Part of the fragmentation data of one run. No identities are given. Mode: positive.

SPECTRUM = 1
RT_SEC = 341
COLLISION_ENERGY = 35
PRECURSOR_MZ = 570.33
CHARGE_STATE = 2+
Ion m/z, intensity
440.27, 2
483.06, 5
492.02, 6
505.73, 6
506.40, 2
539.27, 4
540.02, 3
541.50, 100
548.35, 3
561.52, 14

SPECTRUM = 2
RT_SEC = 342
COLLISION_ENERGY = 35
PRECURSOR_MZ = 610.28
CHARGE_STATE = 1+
Ion m/z, intensity
195.11, 14
366.34, 10
369.23, 9
397.26, 43
398.24, 98
436.27, 7
437.23, 12
448.17, 42
449.23, 100
578.21, 28

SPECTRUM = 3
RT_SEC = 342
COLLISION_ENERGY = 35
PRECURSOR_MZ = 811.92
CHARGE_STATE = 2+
Ion m/z, intensity
666.58, 28
680.18, 35
680.91, 67
723.49, 16
736.86, 72
737.55, 100
788.93, 37
794.25, 22
1165.49, 16
1166.51, 24

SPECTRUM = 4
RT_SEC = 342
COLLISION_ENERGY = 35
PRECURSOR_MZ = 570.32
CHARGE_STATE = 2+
Ion m/z, intensity
408.35, 3
449.10, 3
483.06, 6
491.75, 4
505.82, 6
539.56, 7
541.51, 100
561.48, 14

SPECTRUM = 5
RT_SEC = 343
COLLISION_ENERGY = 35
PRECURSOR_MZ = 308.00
Ion m/z, intensity
175.10, 9
180.19, 4
202.02, 28
208.15, 8
209.16, 7
216.15, 4
244.03, 86
245.00, 11
266.00, 47
280.00, 100

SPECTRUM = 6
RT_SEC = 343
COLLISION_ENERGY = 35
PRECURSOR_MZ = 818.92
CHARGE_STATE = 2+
Ion m/z, intensity
679.72, 48
680.45, 38
736.46, 100
777.68, 48
778.55, 40
786.35, 87
787.07, 85
801.03, 25
1164.46, 60
1165.51, 29

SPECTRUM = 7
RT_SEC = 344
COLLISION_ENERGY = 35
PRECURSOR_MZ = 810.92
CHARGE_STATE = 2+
Ion m/z, intensity
666.03, 14
679.79, 36
680.43, 21
736.54, 100
787.81, 12
788.52, 10
793.17, 8
1065.45, 9
1164.50, 19
1165.52, 10

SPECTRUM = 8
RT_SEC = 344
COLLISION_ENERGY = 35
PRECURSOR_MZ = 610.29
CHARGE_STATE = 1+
Ion m/z, intensity
195.08, 15
366.22, 13
368.20, 9
369.18, 9
397.23, 53
398.25, 98
437.28, 13
448.21, 59
449.19, 100
578.33, 39

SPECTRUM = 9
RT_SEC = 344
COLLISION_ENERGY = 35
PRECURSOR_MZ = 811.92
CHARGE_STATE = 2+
Ion m/z, intensity
680.16, 25
680.82, 49
681.46, 12
723.17, 16
736.70, 36
737.41, 100
788.94, 25
794.07, 12
1165.51, 12
1166.51, 15

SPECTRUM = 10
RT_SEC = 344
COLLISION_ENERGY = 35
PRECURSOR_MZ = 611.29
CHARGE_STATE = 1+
Ion m/z, intensity
195.12, 16
367.19, 14
397.23, 41
398.20, 78
399.29, 100
438.20, 14
448.19, 24
449.24, 96
450.20, 99
579.29, 55

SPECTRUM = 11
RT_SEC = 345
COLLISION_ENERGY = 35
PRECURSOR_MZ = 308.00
Ion m/z, intensity
175.02, 8
180.21, 3
202.10, 28
208.10, 7
209.18, 9
216.09, 3
244.04, 100
245.07, 15
265.92, 50
280.01, 99

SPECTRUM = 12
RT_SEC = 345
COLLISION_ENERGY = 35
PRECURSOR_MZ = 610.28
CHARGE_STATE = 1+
Ion m/z, intensity
195.21, 19
366.22, 12
369.27, 8
397.22, 42
398.23, 87
436.24, 6
437.25, 12
448.22, 43
449.21, 100
578.36, 33

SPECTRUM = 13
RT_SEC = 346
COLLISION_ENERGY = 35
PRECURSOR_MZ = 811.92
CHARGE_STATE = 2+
Ion m/z, intensity
666.03, 7
666.97, 14
680.65, 47
681.49, 10
723.23, 14
737.18, 100
737.95, 18
788.89, 18
1165.61, 7
1166.63, 13

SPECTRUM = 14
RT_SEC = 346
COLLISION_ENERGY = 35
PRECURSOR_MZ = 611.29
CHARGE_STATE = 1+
Ion m/z, intensity
397.23, 39
398.23, 67
399.29, 77
437.11, 14
438.15, 13
448.14, 19
449.18, 72
450.20, 100
578.69, 12
579.36, 32

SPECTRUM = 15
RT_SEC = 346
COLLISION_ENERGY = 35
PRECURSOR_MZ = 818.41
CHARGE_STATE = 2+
Ion m/z, intensity
665.83, 14
679.92, 66
736.50, 62
777.76, 36
786.56, 100
801.08, 17
1065.42, 16
1164.52, 39
1165.55, 14
1221.55, 15

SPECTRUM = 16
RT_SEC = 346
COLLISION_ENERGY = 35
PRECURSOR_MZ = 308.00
Ion m/z, intensity
175.16, 8
180.15, 4
202.06, 26
208.16, 8
209.23, 10
237.95, 3
244.04, 89
245.11, 13
265.94, 49
280.00, 100

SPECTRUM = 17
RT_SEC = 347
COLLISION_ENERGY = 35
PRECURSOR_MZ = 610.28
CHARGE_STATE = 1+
Ion m/z, intensity
195.23, 12
236.20, 7
365.16, 9
366.29, 8
397.23, 42
398.30, 100
437.22, 10
448.19, 41
449.20, 89
578.37, 39

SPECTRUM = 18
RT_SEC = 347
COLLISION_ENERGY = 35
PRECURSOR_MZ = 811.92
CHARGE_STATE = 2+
Ion m/z, intensity
666.25, 11
666.89, 10
680.64, 62
681.42, 10
723.41, 11
736.77, 54
737.49, 100
788.95, 26
1165.55, 13
1166.53, 15

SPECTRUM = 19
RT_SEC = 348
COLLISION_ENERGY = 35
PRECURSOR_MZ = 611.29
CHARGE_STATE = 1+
Ion m/z, intensity
195.13, 16
366.23, 12
397.23, 33
398.24, 60
399.20, 85
438.21, 11
448.23, 21
449.19, 64
450.23, 100
579.35, 33

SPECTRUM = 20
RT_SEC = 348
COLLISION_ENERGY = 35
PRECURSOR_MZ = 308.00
Ion m/z, intensity
175.08, 10
180.15, 4
202.06, 31
208.07, 6
209.20, 9
216.11, 4
244.05, 95
245.11, 13
265.90, 59
280.11, 100

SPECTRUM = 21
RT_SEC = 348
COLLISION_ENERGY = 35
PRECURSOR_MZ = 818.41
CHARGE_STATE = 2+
Ion m/z, intensity
666.00, 15
679.96, 61
722.55, 17
736.53, 65
777.80, 38
778.45, 16
786.57, 100
1065.43, 20
1164.53, 51
1165.64, 13

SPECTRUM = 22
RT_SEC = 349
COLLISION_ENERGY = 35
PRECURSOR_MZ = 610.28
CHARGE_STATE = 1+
Ion m/z, intensity
195.14, 17
365.19, 9
366.21, 11
397.21, 60
398.20, 88
436.30, 11
437.19, 12
448.21, 67
449.21, 100
578.30, 33

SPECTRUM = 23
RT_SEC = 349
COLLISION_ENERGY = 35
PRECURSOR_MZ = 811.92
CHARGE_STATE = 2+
Ion m/z, intensity
666.92, 12
680.21, 29
680.92, 46
723.50, 11
736.67, 37
737.55, 100
788.76, 14
794.10, 14
1165.68, 15
1166.53, 10

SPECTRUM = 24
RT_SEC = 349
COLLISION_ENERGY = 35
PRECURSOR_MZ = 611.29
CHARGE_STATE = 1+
Ion m/z, intensity
195.15, 12
397.24, 41
398.26, 68
399.25, 76
437.16, 12
438.27, 12
448.23, 21
449.21, 62
450.18, 100
579.27, 40

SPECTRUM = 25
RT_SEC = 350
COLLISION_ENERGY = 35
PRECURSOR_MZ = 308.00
Ion m/z, intensity
175.16, 7
180.22, 3
202.05, 29
208.09, 7
209.19, 9
238.09, 3
244.11, 97
245.10, 10
265.97, 49
279.99, 100

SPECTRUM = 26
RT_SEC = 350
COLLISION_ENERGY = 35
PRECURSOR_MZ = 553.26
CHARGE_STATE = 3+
Ion m/z, intensity
426.06, 29
541.61, 36
542.41, 19
575.47, 34
631.94, 50
681.72, 19
690.44, 100
701.65, 26
732.82, 21
733.51, 18

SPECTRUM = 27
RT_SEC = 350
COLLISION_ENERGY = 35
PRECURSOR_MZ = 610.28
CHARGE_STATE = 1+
Ion m/z, intensity
195.09, 18
365.22, 11
368.19, 13
397.24, 85
398.24, 71
436.17, 15
448.19, 100
449.19, 70
577.18, 17
578.28, 25

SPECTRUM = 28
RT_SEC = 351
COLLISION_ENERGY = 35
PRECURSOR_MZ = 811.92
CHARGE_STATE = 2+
Ion m/z, intensity
666.90, 14
680.09, 20
680.84, 49
723.50, 14
736.59, 28
737.33, 100
738.00, 19
788.79, 21
794.13, 13
1166.54, 13

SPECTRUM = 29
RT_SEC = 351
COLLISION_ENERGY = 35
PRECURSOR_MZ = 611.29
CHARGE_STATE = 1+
Ion m/z, intensity
195.07, 10
367.31, 11
397.25, 37
398.26, 62
399.21, 77
438.28, 10
448.24, 20
449.20, 73
450.25, 100
579.21, 44

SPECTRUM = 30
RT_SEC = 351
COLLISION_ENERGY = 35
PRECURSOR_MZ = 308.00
Ion m/z, intensity
175.06, 10
180.11, 3
202.07, 28
208.09, 8
209.16, 11
216.18, 3
244.10, 95
245.16, 13
266.01, 53
279.96, 100

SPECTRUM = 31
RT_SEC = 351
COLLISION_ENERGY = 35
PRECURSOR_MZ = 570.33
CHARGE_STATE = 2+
Ion m/z, intensity
408.37, 2
449.10, 2
483.06, 6
491.96, 6
505.78, 4
506.43, 3
539.56, 7
541.51, 100
548.45, 2
561.51, 13

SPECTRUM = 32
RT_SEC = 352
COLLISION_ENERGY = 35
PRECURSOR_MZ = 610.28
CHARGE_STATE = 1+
Ion m/z, intensity
195.13, 15
236.11, 8
366.21, 14
369.18, 9
397.21, 46
398.22, 91
437.10, 13
448.17, 50
449.14, 100
578.27, 28

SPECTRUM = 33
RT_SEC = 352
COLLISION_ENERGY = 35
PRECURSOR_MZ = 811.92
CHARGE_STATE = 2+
Ion m/z, intensity
666.80, 23
680.09, 27
680.95, 56
723.71, 15
736.61, 31
737.29, 100
738.04, 25
788.86, 18
1165.51, 12
1166.54, 13

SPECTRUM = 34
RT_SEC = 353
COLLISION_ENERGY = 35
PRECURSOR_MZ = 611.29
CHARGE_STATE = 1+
Ion m/z, intensity
195.07, 16
367.23, 11
397.23, 30
398.20, 61
399.20, 90
438.12, 13
448.16, 19
449.16, 75
450.21, 100
579.27, 36

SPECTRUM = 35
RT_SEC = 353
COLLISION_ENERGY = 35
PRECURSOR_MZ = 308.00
Ion m/z, intensity
175.16, 10
180.14, 2
202.06, 30
208.07, 8
209.14, 8
237.95, 2
244.10, 93
245.09, 10
266.05, 47
280.07, 100

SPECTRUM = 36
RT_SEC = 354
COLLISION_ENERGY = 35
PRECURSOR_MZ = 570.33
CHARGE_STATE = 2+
Ion m/z, intensity
408.42, 4
449.07, 2
483.02, 5
491.91, 3
505.80, 6
539.32, 5
539.96, 3
541.48, 100
548.26, 3
561.51, 12

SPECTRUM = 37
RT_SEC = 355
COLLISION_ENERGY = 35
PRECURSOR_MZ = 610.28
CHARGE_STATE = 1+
Ion m/z, intensity
195.06, 14
366.23, 9
369.17, 10
397.19, 55
398.22, 94
436.23, 8
437.13, 11
448.23, 50
449.19, 100
578.29, 36

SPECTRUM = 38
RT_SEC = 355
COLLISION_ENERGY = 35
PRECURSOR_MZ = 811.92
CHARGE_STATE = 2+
Ion m/z, intensity
666.98, 9
680.12, 25
680.90, 44
723.55, 14
737.12, 100
738.03, 23
788.85, 18
794.13, 14
1165.50, 9
1166.57, 13

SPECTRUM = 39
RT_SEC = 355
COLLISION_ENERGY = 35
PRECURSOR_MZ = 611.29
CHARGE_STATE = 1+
Ion m/z, intensity
195.21, 15
367.22, 13
397.28, 47
398.18, 71
399.16, 89
438.07, 13
448.15, 21
449.17, 75
450.14, 100
579.11, 45

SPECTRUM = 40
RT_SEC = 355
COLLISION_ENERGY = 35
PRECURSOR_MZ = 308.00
Ion m/z, intensity
175.02, 9
180.15, 3
202.00, 26
208.13, 7
209.16, 8
238.04, 3
244.07, 83
245.15, 13
265.96, 46
280.01, 100

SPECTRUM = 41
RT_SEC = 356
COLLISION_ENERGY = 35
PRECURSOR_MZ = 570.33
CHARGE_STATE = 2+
Ion m/z, intensity
408.30, 2
440.41, 3
482.97, 5
492.01, 6
506.03, 7
539.56, 7
541.47, 100
548.42, 3
561.33, 9
562.01, 5

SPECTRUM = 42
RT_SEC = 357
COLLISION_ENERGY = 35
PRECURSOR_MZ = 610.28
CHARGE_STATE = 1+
Ion m/z, intensity
195.11, 15
366.22, 13
397.20, 57
398.22, 97
436.16, 10
437.24, 10
448.18, 61
449.16, 100
577.27, 9
578.25, 33

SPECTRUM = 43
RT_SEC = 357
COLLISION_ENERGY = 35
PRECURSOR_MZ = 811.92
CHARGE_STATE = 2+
Ion m/z, intensity
666.52, 16
680.13, 26
680.92, 50
723.32, 17
736.80, 47
737.52, 100
788.99, 29
794.13, 14
1165.51, 12
1166.55, 19

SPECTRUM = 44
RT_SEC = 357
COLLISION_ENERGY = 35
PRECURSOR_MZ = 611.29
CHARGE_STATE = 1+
Ion m/z, intensity
195.15, 15
366.23, 12
397.24, 41
398.21, 71
399.18, 99
438.12, 12
448.22, 28
449.14, 81
450.15, 100
579.30, 41

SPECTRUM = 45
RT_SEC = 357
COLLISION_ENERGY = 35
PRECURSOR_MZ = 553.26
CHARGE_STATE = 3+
Ion m/z, intensity
425.90, 37
541.68, 48
575.38, 49
621.92, 39
632.03, 83
676.54, 49
690.24, 100
690.89, 59
701.93, 39
733.07, 49

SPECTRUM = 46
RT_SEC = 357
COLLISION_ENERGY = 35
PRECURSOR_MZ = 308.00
Ion m/z, intensity
175.12, 8
180.19, 4
202.11, 30
208.12, 8
209.13, 11
238.04, 3
244.03, 87
245.05, 11
265.94, 47
280.02, 100

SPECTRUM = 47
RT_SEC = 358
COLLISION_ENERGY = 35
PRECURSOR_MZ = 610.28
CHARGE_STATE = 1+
Ion m/z, intensity
195.13, 17
366.24, 13
369.23, 11
397.25, 78
398.21, 94
436.15, 10
437.15, 11
448.21, 82
449.19, 100
578.25, 34

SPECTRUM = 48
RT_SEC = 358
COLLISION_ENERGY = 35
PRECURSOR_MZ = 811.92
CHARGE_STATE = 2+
Ion m/z, intensity
666.57, 13
680.14, 21
680.94, 43
723.51, 13
736.65, 31
737.44, 100
788.97, 28
794.16, 10
1165.50, 12
1166.53, 15

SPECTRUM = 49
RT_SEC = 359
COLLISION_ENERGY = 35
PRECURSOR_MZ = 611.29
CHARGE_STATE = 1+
Ion m/z, intensity
196.12, 12
366.25, 11
397.21, 46
398.24, 81
399.32, 91
438.16, 15
448.42, 31
449.33, 94
450.23, 100
579.39, 49

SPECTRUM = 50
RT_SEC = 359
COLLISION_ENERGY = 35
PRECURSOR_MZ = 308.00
Ion m/z, intensity
174.99, 9
180.13, 3
201.98, 27
208.18, 7
209.13, 6
238.05, 2
244.05, 77
245.07, 12
265.94, 49
280.10, 100

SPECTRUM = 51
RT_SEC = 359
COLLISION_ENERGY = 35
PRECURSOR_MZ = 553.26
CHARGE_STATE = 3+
Ion m/z, intensity
533.90, 19
541.81, 28
575.34, 29
621.93, 25
631.94, 61
676.54, 46
681.68, 31
690.45, 100
701.47, 28
732.93, 30

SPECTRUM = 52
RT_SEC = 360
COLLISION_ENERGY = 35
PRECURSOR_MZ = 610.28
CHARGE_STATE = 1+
Ion m/z, intensity
195.11, 18
236.18, 10
366.27, 13
397.24, 81
398.24, 90
436.24, 11
448.15, 84
449.16, 100
577.39, 15
578.25, 32

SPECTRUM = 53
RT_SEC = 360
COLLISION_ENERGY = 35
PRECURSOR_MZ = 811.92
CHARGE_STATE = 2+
Ion m/z, intensity
666.90, 14
680.12, 23
680.94, 45
723.18, 16
736.63, 33
737.53, 100
788.90, 25
794.43, 7
1165.59, 10
1166.52, 16

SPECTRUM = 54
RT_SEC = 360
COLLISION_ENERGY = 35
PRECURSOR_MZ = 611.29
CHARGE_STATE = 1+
Ion m/z, intensity
195.11, 12
367.32, 10
397.25, 38
398.27, 72
399.23, 69
438.26, 14
448.27, 23
449.22, 67
450.24, 100
579.34, 40

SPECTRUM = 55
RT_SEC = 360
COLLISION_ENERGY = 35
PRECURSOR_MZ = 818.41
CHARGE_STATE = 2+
Ion m/z, intensity
679.98, 59
736.22, 45
736.96, 23
744.26, 16
777.78, 42
786.54, 100
800.80, 13
1065.48, 16
1164.46, 42
1165.52, 14

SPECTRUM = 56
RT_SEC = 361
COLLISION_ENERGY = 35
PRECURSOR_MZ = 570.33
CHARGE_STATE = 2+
Ion m/z, intensity
440.30, 3
483.03, 5
491.98, 6
505.93, 8
539.29, 4
539.98, 3
541.48, 100
548.31, 3
561.27, 8
561.93, 5

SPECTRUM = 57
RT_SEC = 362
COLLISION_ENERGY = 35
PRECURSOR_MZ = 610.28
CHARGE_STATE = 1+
Ion m/z, intensity
195.16, 14
366.21, 12
369.26, 9
397.23, 52
398.21, 94
436.14, 7
437.19, 13
448.16, 52
449.17, 100
578.27, 35

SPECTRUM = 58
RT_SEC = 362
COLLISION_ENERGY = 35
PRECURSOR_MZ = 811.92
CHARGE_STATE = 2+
Ion m/z, intensity
666.19, 9
666.86, 12
680.27, 41
681.00, 47
723.53, 16
736.82, 50
737.50, 100
789.02, 30
1165.49, 11
1166.52, 17

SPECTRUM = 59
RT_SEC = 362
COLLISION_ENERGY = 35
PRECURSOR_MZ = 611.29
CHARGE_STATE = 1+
Ion m/z, intensity
195.15, 14
370.28, 11
397.22, 36
398.24, 77
399.23, 100
438.28, 11
448.32, 25
449.24, 93
450.18, 96
579.31, 56

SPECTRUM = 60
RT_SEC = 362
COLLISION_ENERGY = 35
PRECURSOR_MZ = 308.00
Ion m/z, intensity
175.11, 9
180.11, 4
202.11, 30
208.13, 9
209.20, 9
216.15, 3
244.06, 89
245.10, 13
266.01, 47
280.11, 100

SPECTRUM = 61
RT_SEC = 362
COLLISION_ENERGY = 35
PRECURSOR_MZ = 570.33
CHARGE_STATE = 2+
Ion m/z, intensity
408.49, 3
448.96, 2
483.02, 6
491.99, 6
505.79, 5
539.59, 7
541.53, 100
561.35, 8
561.97, 3

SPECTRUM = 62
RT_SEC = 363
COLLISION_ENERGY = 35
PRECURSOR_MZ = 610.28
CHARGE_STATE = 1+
Ion m/z, intensity
195.09, 15
366.17, 14
369.19, 14
397.18, 46
398.27, 100
436.33, 10
437.21, 12
448.19, 46
449.27, 93
578.16, 40

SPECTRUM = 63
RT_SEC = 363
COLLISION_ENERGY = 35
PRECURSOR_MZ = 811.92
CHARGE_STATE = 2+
Ion m/z, intensity
666.94, 12
680.13, 21
680.80, 34
723.52, 12
736.45, 18
737.24, 100
738.10, 16
788.95, 20
1165.54, 11
1166.49, 14

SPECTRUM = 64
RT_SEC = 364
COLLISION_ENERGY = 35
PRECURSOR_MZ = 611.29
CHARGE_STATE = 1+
Ion m/z, intensity
195.09, 13
196.10, 10
397.26, 36
398.23, 65
399.21, 78
438.18, 13
448.17, 21
449.18, 71
450.16, 100
579.35, 43

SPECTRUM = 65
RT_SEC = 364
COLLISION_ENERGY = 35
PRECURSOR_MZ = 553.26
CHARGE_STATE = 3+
Ion m/z, intensity
533.38, 14
542.00, 18
575.23, 22
576.02, 14
632.17, 43
632.87, 14
676.52, 37
690.54, 100
701.48, 16
733.04, 23

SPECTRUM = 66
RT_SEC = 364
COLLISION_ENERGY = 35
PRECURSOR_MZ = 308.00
Ion m/z, intensity
175.08, 9
180.04, 4
202.00, 25
208.11, 7
209.20, 10
238.07, 4
244.06, 80
245.16, 13
266.01, 40
279.96, 100

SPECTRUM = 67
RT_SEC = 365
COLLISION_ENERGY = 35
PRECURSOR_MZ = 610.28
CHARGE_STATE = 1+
Ion m/z, intensity
195.14, 11
366.25, 8
369.29, 10
397.19, 43
398.20, 89
436.33, 8
437.25, 10
448.18, 40
449.16, 100
578.39, 26

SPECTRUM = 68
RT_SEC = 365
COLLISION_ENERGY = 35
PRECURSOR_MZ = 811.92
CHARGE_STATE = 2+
Ion m/z, intensity
666.86, 15
680.27, 44
681.00, 55
723.60, 17
736.66, 48
737.29, 100
737.92, 39
788.92, 29
794.15, 17
1166.51, 17

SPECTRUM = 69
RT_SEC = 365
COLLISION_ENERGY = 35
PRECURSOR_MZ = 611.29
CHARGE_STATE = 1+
Ion m/z, intensity
195.11, 13
397.24, 41
398.22, 65
399.20, 81
437.16, 11
438.22, 12
448.17, 21
449.18, 74
450.15, 100
579.22, 38

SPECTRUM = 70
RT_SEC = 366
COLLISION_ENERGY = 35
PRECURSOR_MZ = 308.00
Ion m/z, intensity
175.09, 8
180.22, 4
202.12, 30
208.10, 9
209.13, 9
238.04, 3
244.07, 92
245.13, 15
265.92, 50
280.02, 100

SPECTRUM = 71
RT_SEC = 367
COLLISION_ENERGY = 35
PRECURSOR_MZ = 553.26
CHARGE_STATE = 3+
Ion m/z, intensity
456.96, 18
538.33, 18
541.83, 42
575.32, 27
631.76, 32
676.98, 19
681.67, 19
690.46, 100
701.46, 19
733.10, 21

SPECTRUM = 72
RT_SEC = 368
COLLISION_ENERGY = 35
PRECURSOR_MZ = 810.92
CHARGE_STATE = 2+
Ion m/z, intensity
666.01, 15
679.83, 31
680.50, 31
722.54, 13
736.55, 100
787.76, 10
788.45, 10
793.19, 9
1065.55, 9
1164.50, 18

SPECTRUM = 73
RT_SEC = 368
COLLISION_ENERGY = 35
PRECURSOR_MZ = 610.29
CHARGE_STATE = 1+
Ion m/z, intensity
195.14, 14
366.19, 13
369.21, 9
397.22, 50
398.22, 93
436.17, 9
437.17, 13
448.22, 59
449.19, 100
578.23, 38

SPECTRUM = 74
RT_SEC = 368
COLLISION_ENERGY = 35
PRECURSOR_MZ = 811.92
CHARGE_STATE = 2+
Ion m/z, intensity
667.06, 16
680.13, 27
680.91, 58
723.23, 14
736.90, 63
737.55, 100
788.77, 19
794.08, 14
1165.65, 15
1166.51, 18

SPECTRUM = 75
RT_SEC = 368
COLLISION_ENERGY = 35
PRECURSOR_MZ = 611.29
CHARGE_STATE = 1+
Ion m/z, intensity
195.05, 14
366.25, 12
397.21, 33
398.27, 64
399.24, 77
437.17, 13
448.19, 24
449.20, 76
450.17, 100
579.29, 46

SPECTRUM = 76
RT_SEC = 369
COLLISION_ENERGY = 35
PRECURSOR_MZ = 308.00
Ion m/z, intensity
175.14, 8
180.17, 3
202.06, 29
208.10, 8
209.10, 9
238.02, 4
244.10, 93
245.18, 13
265.95, 44
280.01, 100

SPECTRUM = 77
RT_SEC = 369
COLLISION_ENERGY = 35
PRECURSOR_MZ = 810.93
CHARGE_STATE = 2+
Ion m/z, intensity
666.05, 30
680.09, 100
722.50, 21
736.31, 97
736.95, 88
788.13, 32
793.08, 16
1065.43, 13
1164.51, 27
1165.49, 15

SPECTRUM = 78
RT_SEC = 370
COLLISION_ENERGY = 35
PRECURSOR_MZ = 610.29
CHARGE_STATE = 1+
Ion m/z, intensity
195.15, 10
196.11, 6
236.27, 7
366.27, 9
397.20, 33
398.27, 88
437.14, 17
448.25, 39
449.33, 100
578.21, 29

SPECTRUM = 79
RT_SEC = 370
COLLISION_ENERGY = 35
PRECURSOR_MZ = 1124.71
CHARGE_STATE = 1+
Ion m/z, intensity
1066.28, 100
1066.89, 55

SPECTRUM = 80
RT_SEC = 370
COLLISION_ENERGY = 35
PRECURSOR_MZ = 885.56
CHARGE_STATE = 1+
Ion m/z, intensity
547.27, 45
579.11, 16
607.25, 100
857.64, 26

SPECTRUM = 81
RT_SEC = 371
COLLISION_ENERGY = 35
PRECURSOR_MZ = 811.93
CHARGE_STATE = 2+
Ion m/z, intensity
680.48, 51
681.50, 8
723.32, 21
736.60, 24
737.46, 100
789.07, 15
794.28, 12
1164.66, 12
1165.52, 24
1166.48, 16

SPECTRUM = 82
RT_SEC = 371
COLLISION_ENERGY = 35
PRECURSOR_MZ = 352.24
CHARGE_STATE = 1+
Ion m/z, intensity
118.29, 2
235.11, 100

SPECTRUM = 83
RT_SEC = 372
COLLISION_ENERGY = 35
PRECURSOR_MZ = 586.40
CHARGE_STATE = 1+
Ion m/z, intensity
234.97, 9
351.78, 54
378.36, 3
467.69, 5
468.29, 5
468.93, 100

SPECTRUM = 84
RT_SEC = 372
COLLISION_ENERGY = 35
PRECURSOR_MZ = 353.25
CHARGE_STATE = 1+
Ion m/z, intensity
118.27, 2
235.08, 67
236.15, 100
307.97, 4

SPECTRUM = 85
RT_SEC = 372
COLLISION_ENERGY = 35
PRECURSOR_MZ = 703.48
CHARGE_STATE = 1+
Ion m/z, intensity
585.77, 100

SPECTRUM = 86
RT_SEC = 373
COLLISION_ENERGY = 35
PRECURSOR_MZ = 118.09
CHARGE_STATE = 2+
Ion m/z, intensity
58.35, 71
59.32, 100
118.41, 7

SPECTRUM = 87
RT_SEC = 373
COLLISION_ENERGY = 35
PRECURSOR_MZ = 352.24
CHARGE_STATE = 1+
Ion m/z, intensity
118.29, 3
235.13, 100

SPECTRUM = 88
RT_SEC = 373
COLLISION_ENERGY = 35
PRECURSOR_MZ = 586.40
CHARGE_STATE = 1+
Ion m/z, intensity
235.18, 21
350.99, 4
351.81, 36
468.09, 7
468.86, 100

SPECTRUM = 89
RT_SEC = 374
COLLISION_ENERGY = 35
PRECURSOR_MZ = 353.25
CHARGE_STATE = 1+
Ion m/z, intensity
119.15, 3
235.15, 68
236.23, 100
308.24, 2

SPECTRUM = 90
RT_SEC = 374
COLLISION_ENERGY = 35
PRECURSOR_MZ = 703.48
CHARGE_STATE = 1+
Ion m/z, intensity
468.80, 100
575.01, 28
584.23, 49

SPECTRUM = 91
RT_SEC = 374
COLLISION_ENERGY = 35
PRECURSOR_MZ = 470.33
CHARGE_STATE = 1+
Ion m/z, intensity
235.16, 22
236.12, 16
351.83, 49
352.92, 100

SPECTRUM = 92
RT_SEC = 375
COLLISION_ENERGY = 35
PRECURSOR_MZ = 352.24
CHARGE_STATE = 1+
Ion m/z, intensity
118.21, 3
235.11, 100

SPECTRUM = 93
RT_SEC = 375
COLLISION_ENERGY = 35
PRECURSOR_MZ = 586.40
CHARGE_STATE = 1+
Ion m/z, intensity
235.23, 22
244.09, 2
351.78, 68
401.41, 2
468.42, 53
469.03, 100
512.33, 4
568.71, 5

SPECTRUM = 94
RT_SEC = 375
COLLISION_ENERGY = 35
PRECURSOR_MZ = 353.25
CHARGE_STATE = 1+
Ion m/z, intensity
235.20, 67
236.12, 100
307.91, 8

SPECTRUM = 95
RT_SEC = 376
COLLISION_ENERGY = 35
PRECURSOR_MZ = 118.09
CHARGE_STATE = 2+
Ion m/z, intensity
58.26, 66
59.32, 100
102.42, 2
118.19, 7

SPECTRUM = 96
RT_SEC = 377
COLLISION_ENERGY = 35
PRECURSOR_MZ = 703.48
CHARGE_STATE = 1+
Ion m/z, intensity
420.81, 48
509.05, 28
513.22, 59
532.27, 76
541.12, 100
605.01, 39
667.19, 63

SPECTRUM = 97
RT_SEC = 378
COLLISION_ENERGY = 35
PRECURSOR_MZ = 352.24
Ion m/z, intensity
118.33, 6
207.30, 2
235.13, 100
259.11, 3
306.14, 4
325.27, 3
337.91, 2
343.69, 2

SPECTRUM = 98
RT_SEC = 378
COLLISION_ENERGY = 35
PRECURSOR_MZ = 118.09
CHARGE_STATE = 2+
Ion m/z, intensity
58.35, 100
59.28, 89
100.35, 3
103.26, 2
118.32, 7

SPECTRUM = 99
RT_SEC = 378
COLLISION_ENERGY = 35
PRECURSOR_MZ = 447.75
Ion m/z, intensity
194.99, 32
236.38, 21
266.12, 24
315.18, 30
325.07, 32
330.30, 23
333.04, 100
347.12, 39
388.19, 22
429.34, 90

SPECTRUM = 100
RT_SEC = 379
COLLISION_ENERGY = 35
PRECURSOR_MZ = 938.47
Ion m/z, intensity
582.32, 100

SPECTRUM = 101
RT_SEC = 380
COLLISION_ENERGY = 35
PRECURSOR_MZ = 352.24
Ion m/z, intensity
118.37, 9
234.16, 23
235.21, 100
245.49, 10
262.05, 17
270.07, 24
282.01, 16
316.49, 9
324.29, 42
335.06, 30

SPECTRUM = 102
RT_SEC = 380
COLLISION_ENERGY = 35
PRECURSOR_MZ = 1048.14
Ion m/z, intensity
724.24, 100
821.39, 86

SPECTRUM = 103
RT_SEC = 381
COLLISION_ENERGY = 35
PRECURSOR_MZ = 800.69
Ion m/z, intensity
342.47, 100
343.11, 80
421.37, 24
486.43, 35

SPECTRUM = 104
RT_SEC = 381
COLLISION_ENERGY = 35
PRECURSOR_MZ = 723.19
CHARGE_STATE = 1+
Ion m/z, intensity
366.79, 11
378.18, 25
380.84, 23
440.90, 100
470.39, 42
480.19, 23
517.40, 47

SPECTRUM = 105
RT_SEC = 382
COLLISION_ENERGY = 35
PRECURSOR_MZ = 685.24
Ion m/z, intensity
343.57, 100
522.64, 35
544.23, 54

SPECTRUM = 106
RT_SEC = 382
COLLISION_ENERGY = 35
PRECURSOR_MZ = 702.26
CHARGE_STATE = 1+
Ion m/z, intensity
325.33, 60
355.03, 100
542.92, 28

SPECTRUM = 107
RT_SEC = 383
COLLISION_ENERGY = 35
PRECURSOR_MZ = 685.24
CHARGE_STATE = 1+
Ion m/z, intensity
290.08, 21
355.22, 50
360.21, 73
425.30, 93
505.59, 89
649.19, 100

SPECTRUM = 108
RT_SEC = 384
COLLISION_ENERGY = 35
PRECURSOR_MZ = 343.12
Ion m/z, intensity
163.03, 10
180.09, 11
258.97, 7
271.28, 9
287.89, 7
288.77, 31
289.94, 30
324.19, 6
324.92, 100
326.03, 50

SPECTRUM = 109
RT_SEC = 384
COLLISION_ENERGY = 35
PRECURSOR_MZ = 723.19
Ion m/z, intensity
381.13, 100

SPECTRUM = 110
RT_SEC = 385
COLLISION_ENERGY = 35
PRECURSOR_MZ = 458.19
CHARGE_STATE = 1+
Ion m/z, intensity
134.27, 14
260.10, 82
277.20, 27
295.99, 100
306.25, 35
315.14, 38
324.92, 15
440.41, 44

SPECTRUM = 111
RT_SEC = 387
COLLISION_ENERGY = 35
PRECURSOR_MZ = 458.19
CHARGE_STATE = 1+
Ion m/z, intensity
134.36, 26
143.00, 21
191.50, 20
260.14, 27
277.69, 100
295.83, 17
384.29, 18
441.36, 18

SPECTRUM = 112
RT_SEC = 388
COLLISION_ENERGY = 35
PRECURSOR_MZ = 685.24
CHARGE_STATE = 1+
Ion m/z, intensity
355.99, 54
428.84, 100
577.84, 26

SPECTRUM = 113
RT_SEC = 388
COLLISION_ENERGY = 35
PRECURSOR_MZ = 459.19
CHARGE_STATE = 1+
Ion m/z, intensity
259.44, 60
403.22, 93
428.35, 100

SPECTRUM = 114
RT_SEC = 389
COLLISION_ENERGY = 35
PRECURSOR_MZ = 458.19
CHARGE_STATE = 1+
Ion m/z, intensity
175.86, 100
422.49, 23
429.95, 47

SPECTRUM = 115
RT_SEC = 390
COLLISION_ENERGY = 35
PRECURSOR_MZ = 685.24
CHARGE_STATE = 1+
Ion m/z, intensity
488.19, 100

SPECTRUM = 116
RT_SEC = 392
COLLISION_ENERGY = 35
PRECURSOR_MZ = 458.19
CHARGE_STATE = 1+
Ion m/z, intensity
133.13, 9
134.15, 48
271.29, 8
289.07, 85
295.16, 5
296.12, 8
440.49, 40
441.43, 100

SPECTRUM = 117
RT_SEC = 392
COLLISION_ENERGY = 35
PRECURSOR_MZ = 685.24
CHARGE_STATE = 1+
Ion m/z, intensity
324.79, 92
359.32, 100
373.38, 61
383.36, 74
435.95, 94

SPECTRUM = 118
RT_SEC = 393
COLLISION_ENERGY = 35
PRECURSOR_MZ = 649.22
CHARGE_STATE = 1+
Ion m/z, intensity
287.36, 11
289.31, 73
323.63, 9
324.91, 100
484.27, 15

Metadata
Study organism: Spinacia oleracea
Mass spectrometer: LTQ-FT (Thermo Fisher Scientific)
This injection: cultivar: Nihon; organism: Spinacia oleracea; tissue: leaf
Data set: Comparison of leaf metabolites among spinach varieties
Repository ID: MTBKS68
